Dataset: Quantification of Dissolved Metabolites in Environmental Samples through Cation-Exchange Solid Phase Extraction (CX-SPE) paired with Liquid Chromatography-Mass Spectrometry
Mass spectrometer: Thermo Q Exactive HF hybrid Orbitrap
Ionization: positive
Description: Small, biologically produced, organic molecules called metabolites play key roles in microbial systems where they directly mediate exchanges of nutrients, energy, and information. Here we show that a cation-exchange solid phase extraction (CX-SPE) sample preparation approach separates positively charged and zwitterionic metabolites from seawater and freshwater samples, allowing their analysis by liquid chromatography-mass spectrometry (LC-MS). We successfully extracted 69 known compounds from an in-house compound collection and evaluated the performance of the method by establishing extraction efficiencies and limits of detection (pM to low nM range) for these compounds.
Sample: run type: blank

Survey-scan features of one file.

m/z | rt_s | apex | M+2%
85.077 | 349 | 3.0e5 | -
126.103 | 349 | 2.7e5 | -
109.076 | 349 | 2.3e5 | -
140.082 | 349 | 2.3e5 | -
400.244 | 349 | 2.2e5 | -
129.103 | 349 | 1.9e5 | -
122.072 | 349 | 1.9e5 | -
137.082 | 349 | 1.8e5 | -
151.098 | 349 | 1.8e5 | -
102.067 | 349 | 1.7e5 | -
154.098 | 349 | 1.6e5 | -
150.103 | 349 | 1.4e5 | -
113.108 | 349 | 1.4e5 | -
99.092 | 349 | 1.4e5 | -
163.098 | 349 | 1.4e5 | -
127.087 | 349 | 1.4e5 | -
115.087 | 349 | 1.4e5 | -
105.045 | 349 | 1.4e5 | -
103.087 | 349 | 1.3e5 | -
139.098 | 349 | 1.2e5 | -
149.082 | 349 | 1.2e5 | -
142.098 | 349 | 1.2e5 | -
213.094 | 349 | 1.2e5 | -
424.186 | 349 | 1.1e5 | -
190.109 | 349 | 1.0e5 | -
100.087 | 349 | 1.0e5 | -
117.066 | 349 | 9.9e4 | -
102.092 | 350 | 1.6e5 | -
313.176 | 354 | 1.2e5 | -
199.127 | 360 | 3.2e5 | -
141.074 | 363 | 4.3e6 | 2
142.080 | 363 | 1.3e6 | -
276.196 | 363 | 2.1e5 | -
213.094 | 369 | 1.0e5 | -
75.056 | 372 | 2.6e5 | -
93.041 | 387 | 1.7e5 | -
97.077 | 392 | 1.7e5 | -
213.094 | 395 | 1.1e5 | -
368.099 | 396 | 7.0e5 | -
100.076 | 397 | 2.0e5 | -
